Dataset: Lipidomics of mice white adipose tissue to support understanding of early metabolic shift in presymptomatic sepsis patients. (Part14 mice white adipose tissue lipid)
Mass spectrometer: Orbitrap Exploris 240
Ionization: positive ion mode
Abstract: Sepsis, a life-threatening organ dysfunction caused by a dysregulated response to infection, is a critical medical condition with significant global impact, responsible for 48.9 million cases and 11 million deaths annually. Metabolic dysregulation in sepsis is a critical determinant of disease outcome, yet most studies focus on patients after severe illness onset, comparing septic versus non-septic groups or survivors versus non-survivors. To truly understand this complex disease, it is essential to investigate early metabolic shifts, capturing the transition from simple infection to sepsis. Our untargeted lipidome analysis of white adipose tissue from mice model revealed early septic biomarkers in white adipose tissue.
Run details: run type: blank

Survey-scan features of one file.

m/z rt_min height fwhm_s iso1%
623.804 20.95 7.0e4 24 -
491.309 20.95 6.7e4 40 -
480.426 20.95 6.5e4 37 -
701.861 20.95 6.5e4 7 -
568.348 20.95 5.6e4 17 -
789.482 20.95 5.1e4 9 -
573.857 20.95 4.8e4 3 -
379.917 20.97 7.1e4 36 -
920.558 20.97 6.5e4 14 -
543.842 20.97 6.4e4 10 -
413.885 20.97 5.7e4 13 -
658.476 20.97 5.0e4 4 -
515.892 20.97 4.8e4 10 -
1024.621 20.98 7.5e4 97 -
481.872 20.98 5.4e4 7 -
365.106 20.98 5.1e4 7 -
279.232 20.98 4.9e4 10 -
569.434 20.99 9.4e4 61 -
447.904 20.99 9.4e4 77 -
556.860 20.99 8.5e4 10 -
609.381 20.99 7.9e4 148 -
305.157 20.99 7.1e4 14 -
513.322 20.99 6.9e4 35 -
467.301 20.99 5.7e4 7 -
258.279 20.99 5.1e4 5 -
331.209 20.99 5.0e4 6 -
332.331 21.00 1.8e5 7 -
284.331 21.00 1.6e5 6 -
420.885 21.00 1.3e5 80 -
256.300 21.00 1.0e5 5 -
352.898 21.00 9.6e4 43 -
488.872 21.00 9.4e4 8 -
579.362 21.00 7.5e4 18 -
701.409 21.00 6.9e4 8 -
445.984 21.00 6.5e4 7 -
981.598 21.00 6.5e4 14 -
201.008 21.00 6.5e4 8 -
721.509 21.00 6.0e4 5 -
402.358 21.00 5.6e4 28 -
262.916 21.00 5.4e4 5 -
